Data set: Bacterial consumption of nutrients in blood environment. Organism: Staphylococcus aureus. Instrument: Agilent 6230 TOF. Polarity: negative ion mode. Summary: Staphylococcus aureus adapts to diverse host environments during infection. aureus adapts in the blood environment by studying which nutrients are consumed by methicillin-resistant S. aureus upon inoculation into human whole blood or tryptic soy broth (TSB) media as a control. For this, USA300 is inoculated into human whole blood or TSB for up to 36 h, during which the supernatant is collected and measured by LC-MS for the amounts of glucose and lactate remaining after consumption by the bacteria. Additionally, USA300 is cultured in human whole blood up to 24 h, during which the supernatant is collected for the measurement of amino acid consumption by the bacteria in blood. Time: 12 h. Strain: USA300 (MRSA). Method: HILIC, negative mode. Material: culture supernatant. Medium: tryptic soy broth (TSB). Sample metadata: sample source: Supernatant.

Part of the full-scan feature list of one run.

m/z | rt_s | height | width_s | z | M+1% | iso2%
1005.126 | 176 | 9.3e3 | 15 | - | - | -
381.111 | 176 | 7.0e3 | 8 | - | - | -
84.976 | 176 | 6.3e3 | 59 | - | - | -
410.162 | 176 | 6.2e3 | 11 | - | - | -
509.069 | 176 | 6.1e3 | 8 | - | - | -
539.138 | 176 | 6.0e3 | 18 | - | - | -
279.048 | 177 | 1.6e4 | 9 | - | - | -
689.216 | 177 | 1.1e4 | 16 | 1 | 42 | -
138.859 | 177 | 7.3e3 | 37 | - | - | -
516.141 | 177 | 7.1e3 | 13 | - | - | -
328.185 | 177 | 6.6e3 | 34 | - | - | -
512.114 | 177 | 6.0e3 | 10 | - | - | -
371.115 | 178 | 8.7e3 | 20 | - | - | -
496.238 | 178 | 7.8e3 | 16 | - | - | -
303.083 | 178 | 7.5e3 | 13 | - | - | -
211.028 | 178 | 7.4e3 | 39 | - | - | -
496.143 | 178 | 6.5e3 | 20 | - | - | -
237.080 | 178 | 6.3e3 | 13 | - | - | -
512.233 | 178 | 5.9e3 | 6 | - | - | -
516.146 | 178 | 5.3e3 | 9 | - | - | -
137.967 | 179 | 1.9e4 | 116 | - | - | -
1066.927 | 179 | 1.8e4 | 71 | - | - | -
540.152 | 179 | 1.3e4 | 25 | - | - | -
526.131 | 179 | 1.2e4 | 26 | - | - | -
471.112 | 179 | 1.0e4 | 26 | - | - | -
601.141 | 179 | 8.5e3 | 6 | - | - | -
456.147 | 179 | 8.1e3 | 10 | - | - | -
295.015 | 179 | 7.9e3 | 10 | - | - | -
427.096 | 179 | 7.8e3 | 21 | - | - | -
809.173 | 179 | 7.8e3 | 15 | - | - | -
244.066 | 179 | 6.2e3 | 10 | - | - | -
594.213 | 179 | 5.2e3 | 15 | - | - | -
126.996 | 179 | 5.2e3 | 53 | - | - | -
696.234 | 179 | 5.1e3 | 13 | - | - | -
580.200 | 180 | 1.2e4 | 16 | 1 | 43 | -
779.912 | 180 | 9.2e3 | 20 | - | - | -
571.241 | 180 | 5.4e3 | 15 | - | - | -
298.044 | 181 | 2.5e4 | 11 | - | - | -
200.066 | 181 | 7.4e3 | 10 | - | - | -
914.304 | 181 | 6.9e3 | 11 | 1 | 58 | -
297.065 | 181 | 5.8e3 | 9 | - | - | -
441.101 | 182 | 2.3e4 | 23 | - | - | -
236.045 | 182 | 2.3e4 | 11 | - | - | -
124.954 | 182 | 1.2e4 | 102 | - | - | -
483.224 | 182 | 7.9e3 | 17 | - | - | -
644.285 | 182 | 6.9e3 | 16 | - | - | -
428.138 | 182 | 5.5e3 | 7 | - | - | -
627.215 | 182 | 5.2e3 | 18 | - | - | -
513.204 | 182 | 5.1e3 | 7 | - | - | -
539.993 | 183 | 2.3e4 | 18 | - | - | -
659.952 | 183 | 2.1e4 | 18 | 1 | 20 | -
689.088 | 183 | 1.1e4 | 15 | - | - | -
545.117 | 183 | 1.1e4 | 10 | - | - | -
418.004 | 183 | 7.4e3 | 12 | - | - | -
456.153 | 183 | 7.2e3 | 11 | - | - | -
501.128 | 183 | 6.5e3 | 19 | - | - | -
290.088 | 183 | 6.0e3 | 20 | - | - | -
564.207 | 184 | 1.2e4 | 16 | 1 | 37 | -
350.039 | 184 | 8.3e3 | 11 | - | - | -
355.081 | 184 | 7.9e3 | 10 | - | - | -
570.150 | 184 | 5.6e3 | 27 | - | - | -
482.223 | 185 | 2.2e4 | 16 | - | - | -
561.975 | 185 | 2.2e4 | 21 | 1 | 17 | -
463.999 | 185 | 1.7e4 | 22 | - | - | -
518.200 | 185 | 9.6e3 | 21 | - | - | -
457.103 | 185 | 9.6e3 | 14 | - | - | -
434.144 | 185 | 8.5e3 | 12 | - | - | -
672.186 | 185 | 5.7e3 | 13 | - | - | -
323.037 | 185 | 5.6e3 | 7 | - | - | -
899.873 | 185 | 5.2e3 | 14 | - | - | -
223.040 | 185 | 5.1e3 | 8 | - | - | -
681.934 | 186 | 1.3e4 | 20 | - | - | -
466.229 | 186 | 1.2e4 | 13 | 1 | 35 | -
703.916 | 187 | 8.5e3 | 25 | - | - | -
801.894 | 187 | 8.4e3 | 20 | - | - | -
181.022 | 187 | 8.1e3 | 93 | - | - | -
362.032 | 187 | 7.9e3 | 22 | - | - | -
444.024 | 187 | 6.4e3 | 16 | - | - | -
472.164 | 187 | 6.2e3 | 25 | - | - | -
448.084 | 187 | 6.0e3 | 8 | - | - | -
401.999 | 188 | 1.1e4 | 26 | - | - | -
828.231 | 188 | 9.7e3 | 27 | 1 | 39 | -
275.066 | 188 | 9.0e3 | 28 | - | - | -
303.086 | 189 | 1.1e4 | 15 | - | - | -
397.095 | 189 | 6.4e3 | 8 | - | - | -
653.319 | 189 | 6.0e3 | 15 | - | - | -
509.086 | 189 | 6.0e3 | 9 | - | - | -
416.129 | 189 | 5.7e3 | 7 | - | - | -
195.810 | 189 | 5.4e3 | 35 | - | - | -
81.978 | 190 | 3.8e4 | 76 | - | - | -
327.128 | 190 | 2.6e4 | 29 | - | - | -
386.081 | 190 | 1.3e4 | 7 | - | - | -
567.187 | 190 | 1.2e4 | 17 | 1 | 39 | -
428.154 | 190 | 7.3e3 | 24 | - | - | -
264.065 | 190 | 7.1e3 | 6 | - | - | -
451.127 | 190 | 6.9e3 | 19 | - | - | -
543.221 | 190 | 6.7e3 | 12 | - | - | -
513.201 | 190 | 6.2e3 | 6 | - | - | -
506.173 | 190 | 5.3e3 | 12 | - | - | -
328.127 | 190 | 5.1e3 | 8 | - | - | -
439.091 | 191 | 1.8e4 | 44 | - | - | -
583.957 | 191 | 1.2e4 | 24 | - | - | -
512.108 | 191 | 9.9e3 | 27 | - | - | -
521.955 | 191 | 8.8e3 | 30 | - | - | -
412.028 | 191 | 8.1e3 | 23 | - | - | -
906.458 | 191 | 6.6e3 | 19 | - | - | -
502.174 | 191 | 6.3e3 | 12 | - | - | -
479.162 | 191 | 6.1e3 | 7 | - | - | -
315.047 | 191 | 5.6e3 | 20 | - | - | -
556.146 | 191 | 5.6e3 | 42 | - | - | -
403.143 | 191 | 5.3e3 | 22 | - | - | -
197.807 | 192 | 5.8e3 | 46 | - | - | -
87.007 | 192 | 5.6e3 | 61 | - | - | -
313.112 | 193 | 9.8e3 | 35 | - | - | -
333.096 | 193 | 8.0e3 | 14 | - | - | -
274.885 | 193 | 7.5e3 | 68 | - | - | -
969.295 | 193 | 6.5e3 | 15 | - | - | -
639.303 | 193 | 5.9e3 | 25 | - | - | -
373.062 | 193 | 5.8e3 | 16 | - | - | -
499.176 | 193 | 5.4e3 | 9 | - | - | -
849.338 | 194 | 2.0e4 | 17 | 1 | 37 | -
409.115 | 194 | 2.0e4 | 24 | - | - | -
505.181 | 194 | 1.3e4 | 22 | 1 | 38 | 43
603.241 | 194 | 8.3e3 | 24 | - | - | -
216.038 | 194 | 8.3e3 | 6 | - | - | -
510.169 | 194 | 6.4e3 | 8 | - | - | -
285.041 | 194 | 6.0e3 | 12 | - | - | -
478.168 | 195 | 1.5e4 | 26 | - | - | -
373.132 | 195 | 1.4e4 | 26 | - | - | -
512.199 | 195 | 1.3e4 | 17 | - | - | -
1060.567 | 195 | 1.1e4 | 27 | 1 | 75 | -
229.042 | 195 | 1.1e4 | 16 | - | - | -
397.099 | 195 | 7.4e3 | 34 | - | - | -
353.142 | 195 | 7.3e3 | 12 | - | - | -
292.076 | 195 | 6.2e3 | 7 | - | - | -
234.988 | 196 | 2.6e4 | 108 | - | - | -
141.923 | 196 | 1.3e4 | 109 | - | - | -
456.170 | 196 | 1.0e4 | 18 | - | - | -
455.108 | 196 | 8.6e3 | 13 | - | - | -
450.151 | 196 | 8.0e3 | 12 | - | - | -
513.214 | 196 | 7.6e3 | 9 | - | - | -
871.321 | 196 | 6.0e3 | 16 | - | - | -
226.038 | 197 | 3.4e4 | 21 | - | - | -
751.362 | 197 | 3.0e4 | 15 | 1 | 45 | -
389.123 | 197 | 2.9e4 | 22 | - | - | -
195.049 | 197 | 2.2e4 | 52 | - | - | -
390.128 | 197 | 1.8e4 | 22 | - | - | -
242.051 | 197 | 1.6e4 | 15 | - | - | -
584.162 | 197 | 1.6e4 | 17 | - | - | -
391.126 | 197 | 1.4e4 | 24 | - | - | -
165.028 | 197 | 1.1e4 | 20 | - | - | -
448.159 | 197 | 1.0e4 | 21 | - | - | -
247.053 | 197 | 9.2e3 | 10 | - | - | -
182.028 | 197 | 8.5e3 | 46 | - | - | -
588.252 | 197 | 8.0e3 | 38 | - | - | -
480.163 | 197 | 8.0e3 | 18 | - | - | -
273.054 | 197 | 7.2e3 | 11 | - | - | -
352.098 | 197 | 7.2e3 | 14 | - | - | -
599.229 | 197 | 6.6e3 | 18 | - | - | -
370.023 | 197 | 6.5e3 | 9 | - | - | -
773.342 | 197 | 5.2e3 | 13 | - | - | -
225.059 | 198 | 1.4e4 | 14 | - | - | -
427.087 | 198 | 1.1e4 | 16 | - | - | -
761.417 | 198 | 5.4e3 | 18 | - | - | -
374.133 | 198 | 5.1e3 | 10 | - | - | -
371.032 | 199 | 2.3e4 | 11 | 1 | 22 | -
138.889 | 199 | 8.3e3 | 77 | - | - | -
408.176 | 199 | 6.5e3 | 5 | - | - | -
451.137 | 199 | 6.1e3 | 9 | - | - | -
583.254 | 199 | 5.9e3 | 9 | - | - | -
484.133 | 199 | 5.7e3 | 8 | - | - | -
355.069 | 200 | 2.3e4 | 9 | - | - | -
587.252 | 200 | 2.0e4 | 80 | - | - | -
394.067 | 200 | 1.6e4 | 9 | - | - | -
164.956 | 200 | 1.2e4 | 101 | - | - | -
417.079 | 200 | 1.2e4 | 23 | - | - | -
488.189 | 200 | 9.1e3 | 12 | - | - | -
422.161 | 200 | 8.1e3 | 11 | - | - | -
416.141 | 200 | 7.6e3 | 13 | - | - | -
394.845 | 200 | 7.1e3 | 58 | - | - | -
567.197 | 200 | 6.9e3 | 7 | - | - | -
354.128 | 200 | 6.8e3 | 17 | - | - | -
496.083 | 200 | 6.4e3 | 7 | - | - | -
421.157 | 200 | 6.3e3 | 5 | - | - | -
387.111 | 200 | 6.2e3 | 21 | - | - | -
316.110 | 200 | 5.7e3 | 13 | - | - | -
638.310 | 200 | 5.6e3 | 13 | - | - | -
328.134 | 200 | 5.6e3 | 5 | - | - | -
533.177 | 200 | 5.5e3 | 5 | - | - | -
371.079 | 201 | 2.4e4 | 11 | - | - | -
458.163 | 201 | 9.7e3 | 12 | 1 | 47 | -
383.112 | 201 | 9.3e3 | 10 | - | - | -
455.115 | 201 | 8.8e3 | 14 | - | - | -
300.034 | 201 | 7.8e3 | 21 | - | - | -
454.126 | 201 | 6.5e3 | 10 | - | - | -
361.134 | 201 | 5.7e3 | 10 | - | - | -
574.249 | 201 | 5.5e3 | 5 | - | - | -
289.071 | 202 | 2.0e4 | 31 | - | - | -
326.074 | 202 | 1.5e4 | 15 | - | - | -
301.139 | 202 | 1.1e4 | 23 | - | - | -
263.074 | 202 | 9.2e3 | 17 | - | - | -
345.058 | 202 | 7.6e3 | 5 | - | - | -
156.924 | 202 | 7.0e3 | 81 | - | - | -
517.217 | 202 | 5.6e3 | 9 | - | - | -
223.044 | 202 | 5.2e3 | 20 | - | - | -
395.112 | 203 | 2.1e4 | 36 | - | - | -
266.073 | 203 | 2.0e4 | 14 | - | - | -
441.107 | 203 | 1.4e4 | 28 | - | - | -
495.184 | 203 | 1.0e4 | 15 | - | - | -
730.254 | 203 | 9.9e3 | 28 | - | - | -
247.056 | 203 | 9.5e3 | 9 | - | - | -
342.098 | 203 | 6.3e3 | 17 | - | - | -
437.152 | 203 | 5.7e3 | 11 | - | - | -
540.263 | 203 | 5.3e3 | 13 | - | - | -
569.248 | 203 | 5.2e3 | 9 | - | - | -
438.149 | 203 | 5.1e3 | 6 | - | - | -
273.123 | 204 | 1.2e4 | 6 | - | - | -
417.084 | 204 | 1.0e4 | 8 | - | - | -
317.106 | 204 | 1.0e4 | 19 | - | - | -
394.114 | 204 | 1.0e4 | 9 | - | - | -
360.122 | 204 | 9.5e3 | 17 | - | - | -
623.196 | 204 | 6.7e3 | 17 | - | - | -
243.057 | 204 | 5.6e3 | 29 | - | - | -
431.179 | 204 | 5.6e3 | 8 | - | - | -
274.108 | 204 | 5.5e3 | 12 | - | - | -
404.168 | 205 | 3.5e4 | 12 | 1 | 31 | 45
291.089 | 205 | 1.9e4 | 13 | - | - | -
321.083 | 205 | 1.7e4 | 20 | - | - | -
394.169 | 205 | 7.8e3 | 13 | - | - | -
303.147 | 205 | 6.5e3 | 17 | - | - | -
361.138 | 205 | 6.2e3 | 9 | - | - | -
301.064 | 205 | 6.1e3 | 10 | - | - | -
359.151 | 205 | 5.7e3 | 6 | - | - | -
832.456 | 205 | 5.2e3 | 15 | - | - | -
341.108 | 206 | 2.2e4 | 26 | - | - | -
519.198 | 206 | 1.3e4 | 29 | 1 | 41 | -
196.030 | 206 | 1.0e4 | 15 | - | - | -
318.104 | 206 | 9.3e3 | 13 | - | - | -
427.098 | 206 | 7.3e3 | 14 | - | - | -
428.161 | 206 | 6.6e3 | 7 | - | - | -
269.114 | 206 | 6.1e3 | 8 | - | - | -
412.177 | 206 | 5.8e3 | 15 | - | - | -
351.088 | 207 | 3.5e4 | 40 | - | - | -
442.161 | 207 | 1.8e4 | 41 | - | - | -
287.122 | 207 | 1.6e4 | 37 | - | - | -
339.085 | 207 | 1.3e4 | 10 | - | - | -
140.931 | 207 | 1.1e4 | 102 | - | - | -
614.276 | 207 | 1.0e4 | 26 | - | - | -
376.113 | 207 | 8.3e3 | 13 | - | - | -
130.927 | 207 | 8.0e3 | 19 | - | - | -
393.118 | 208 | 4.5e4 | 30 | - | - | -
573.251 | 208 | 2.2e4 | 19 | - | - | -
154.927 | 208 | 1.9e4 | 83 | - | - | -
531.164 | 208 | 1.8e4 | 27 | 1 | 32 | 43
350.097 | 208 | 1.6e4 | 38 | - | - | -
375.068 | 208 | 1.5e4 | 14 | - | - | -
357.127 | 208 | 1.4e4 | 13 | - | - | -
617.244 | 208 | 9.1e3 | 16 | 1 | 59 | -
559.133 | 208 | 9.0e3 | 23 | - | - | -
529.228 | 208 | 7.5e3 | 8 | - | - | -
391.211 | 208 | 7.1e3 | 11 | - | - | -
347.115 | 208 | 5.8e3 | 6 | - | - | -
501.224 | 208 | 5.5e3 | 7 | - | - | -
418.148 | 208 | 5.3e3 | 15 | - | - | -
323.101 | 208 | 5.2e3 | 8 | - | - | -
319.082 | 209 | 2.4e4 | 26 | - | - | -
370.019 | 209 | 1.4e4 | 14 | - | - | -
489.977 | 209 | 7.2e3 | 20 | - | - | -
551.977 | 209 | 6.0e3 | 20 | - | - | -
349.167 | 210 | 1.5e4 | 37 | - | - | -
452.180 | 210 | 9.0e3 | 14 | - | - | -
336.140 | 210 | 8.6e3 | 5 | - | - | -
483.212 | 210 | 8.6e3 | 28 | - | - | -
472.172 | 210 | 8.5e3 | 28 | - | - | -
324.091 | 210 | 6.0e3 | 6 | - | - | -
651.293 | 210 | 5.6e3 | 10 | - | - | -
214.082 | 211 | 2.6e4 | 12 | - | - | -
432.019 | 211 | 1.4e4 | 20 | - | - | -
367.088 | 211 | 1.3e4 | 29 | - | - | -
413.166 | 211 | 1.1e4 | 26 | - | - | -
308.020 | 211 | 9.6e3 | 10 | - | - | -
397.169 | 211 | 7.3e3 | 24 | - | - | -
711.259 | 211 | 6.9e3 | 18 | - | - | -
478.159 | 211 | 6.1e3 | 6 | - | - | -
285.142 | 211 | 6.0e3 | 52 | - | - | -
305.078 | 211 | 5.9e3 | 13 | - | - | -
360.118 | 211 | 5.8e3 | 8 | - | - | -
330.127 | 211 | 5.5e3 | 8 | - | - | -
310.081 | 211 | 5.3e3 | 9 | - | - | -
282.072 | 211 | 5.3e3 | 10 | - | - | -
499.190 | 212 | 1.2e4 | 25 | - | - | -
987.337 | 212 | 8.8e3 | 22 | 1 | 50 | -
310.016 | 212 | 7.4e3 | 12 | - | - | -
299.093 | 212 | 6.8e3 | 25 | - | - | -
422.162 | 212 | 6.6e3 | 7 | - | - | -
315.150 | 212 | 6.6e3 | 8 | - | - | -
318.049 | 212 | 6.5e3 | 7 | - | - | -
1009.316 | 212 | 5.7e3 | 10 | - | - | -
427.977 | 212 | 5.6e3 | 7 | - | - | -
504.185 | 212 | 5.5e3 | 9 | - | - | -
328.076 | 213 | 2.1e4 | 14 | - | - | -
155.864 | 213 | 1.8e4 | 55 | - | - | -
434.149 | 213 | 1.1e4 | 23 | - | - | -
388.194 | 213 | 1.1e4 | 8 | - | - | -
1021.611 | 213 | 7.7e3 | 12 | - | - | -
503.201 | 213 | 7.1e3 | 31 | - | - | -
444.240 | 213 | 6.5e3 | 17 | - | - | -
239.981 | 214 | 4.4e4 | 115 | - | - | -
369.140 | 214 | 3.0e4 | 28 | - | - | -
179.054 | 214 | 2.8e4 | 90 | - | - | -
335.078 | 214 | 2.1e4 | 31 | - | - | -
436.133 | 214 | 8.9e3 | 37 | - | - | -
292.149 | 215 | 2.0e4 | 18 | - | - | -
329.129 | 215 | 1.9e4 | 24 | - | - | -
482.190 | 215 | 1.3e4 | 20 | - | - | -
433.165 | 215 | 6.1e3 | 14 | - | - | -
322.108 | 215 | 5.2e3 | 11 | - | - | -
504.194 | 215 | 5.1e3 | 8 | - | - | -
361.151 | 216 | 8.9e3 | 16 | - | - | -
204.972 | 216 | 6.7e3 | 112 | - | - | -
1057.902 | 216 | 5.4e3 | 8 | - | - | -
153.867 | 217 | 2.7e4 | 53 | - | - | -
406.119 | 217 | 1.8e4 | 67 | - | - | -
537.265 | 217 | 1.5e4 | 21 | 1 | 39 | -
328.188 | 217 | 1.5e4 | 8 | - | - | -
331.145 | 217 | 9.8e3 | 26 | - | - | -
275.066 | 217 | 9.6e3 | 10 | - | - | -
521.201 | 217 | 8.0e3 | 25 | - | - | -
337.078 | 217 | 7.7e3 | 12 | - | - | -
538.353 | 217 | 6.5e3 | 9 | - | - | -
455.186 | 217 | 6.3e3 | 5 | - | - | -
290.075 | 218 | 4.0e4 | 13 | - | - | -
815.339 | 218 | 1.8e4 | 30 | 1 | 47 | -
419.137 | 218 | 1.7e4 | 43 | - | - | -
341.103 | 218 | 1.4e4 | 9 | - | - | -
303.142 | 218 | 7.3e3 | 7 | - | - | -
473.236 | 218 | 6.2e3 | 6 | - | - | -
297.141 | 218 | 6.0e3 | 5 | - | - | -
368.126 | 218 | 5.8e3 | 11 | - | - | -
474.189 | 218 | 5.7e3 | 6 | - | - | -
467.200 | 218 | 5.2e3 | 5 | - | - | -
324.097 | 219 | 7.5e3 | 10 | - | - | -
281.092 | 219 | 6.1e3 | 10 | - | - | -
274.129 | 219 | 5.1e3 | 10 | - | - | -
212.890 | 219 | 5.1e3 | 11 | - | - | -
823.554 | 220 | 2.8e4 | 16 | 1 | 49 | 19
455.246 | 220 | 2.1e4 | 22 | - | - | -
382.109 | 220 | 1.8e4 | 22 | - | - | -
273.140 | 220 | 1.5e4 | 7 | - | - | -
470.195 | 220 | 1.4e4 | 46 | - | - | -
312.189 | 220 | 1.0e4 | 48 | - | - | -
279.087 | 220 | 8.5e3 | 8 | - | - | -
235.039 | 220 | 8.0e3 | 33 | - | - | -
376.151 | 220 | 5.8e3 | 6 | - | - | -
138.015 | 220 | 5.4e3 | 13 | - | - | -
104.953 | 221 | 7.1e3 | 83 | - | - | -
353.127 | 221 | 7.1e3 | 15 | - | - | -
611.233 | 221 | 6.5e3 | 23 | - | - | -
1037.993 | 221 | 6.5e3 | 45 | - | - | -
181.020 | 221 | 5.8e3 | 8 | - | - | -
309.088 | 222 | 4.0e4 | 9 | 1 | 19 | -
339.125 | 222 | 1.2e4 | 25 | - | - | -
501.230 | 222 | 7.6e3 | 19 | - | - | -
401.150 | 222 | 6.3e3 | 10 | - | - | -
443.174 | 222 | 5.9e3 | 9 | - | - | -
373.116 | 222 | 5.5e3 | 7 | - | - | -
438.128 | 222 | 5.4e3 | 9 | - | - | -
431.171 | 222 | 5.3e3 | 10 | - | - | -
621.228 | 223 | 4.1e4 | 22 | 1 | 31 | -
343.132 | 223 | 2.9e4 | 31 | - | - | -
136.972 | 223 | 1.3e4 | 53 | - | - | -
164.011 | 223 | 8.3e3 | 96 | - | - | -
417.081 | 223 | 8.1e3 | 17 | - | - | -
454.182 | 223 | 8.0e3 | 23 | - | - | -
599.252 | 223 | 5.5e3 | 12 | - | - | -
315.121 | 224 | 1.1e4 | 10 | - | - | -
496.304 | 224 | 9.1e3 | 14 | - | - | -
626.276 | 224 | 6.6e3 | 37 | - | - | -
335.149 | 224 | 6.2e3 | 15 | - | - | -
598.282 | 224 | 5.1e3 | 24 | - | - | -
741.187 | 225 | 1.1e4 | 22 | - | - | -
763.168 | 225 | 1.1e4 | 22 | - | - | -
347.134 | 225 | 6.1e3 | 7 | - | - | -
703.167 | 225 | 5.7e3 | 16 | - | - | -
612.263 | 226 | 4.5e4 | 30 | 1 | 35 | -
415.217 | 226 | 3.3e4 | 21 | - | - | -
329.138 | 226 | 2.1e4 | 10 | - | - | -
336.152 | 226 | 2.0e4 | 6 | - | - | -
375.187 | 226 | 1.2e4 | 47 | - | - | -
451.212 | 226 | 1.1e4 | 5 | - | - | -
317.116 | 226 | 9.3e3 | 15 | - | - | -
503.221 | 226 | 6.1e3 | 9 | - | - | -
386.149 | 226 | 5.9e3 | 13 | - | - | -
371.138 | 226 | 5.7e3 | 4 | - | - | -
626.547 | 226 | 5.5e3 | 42 | - | - | -
861.144 | 226 | 5.3e3 | 18 | - | - | -
883.131 | 226 | 5.2e3 | 14 | - | - | -
622.311 | 226 | 5.2e3 | 45 | - | - | -
424.183 | 227 | 2.4e4 | 35 | - | - | -
303.149 | 227 | 1.0e4 | 6 | - | - | -
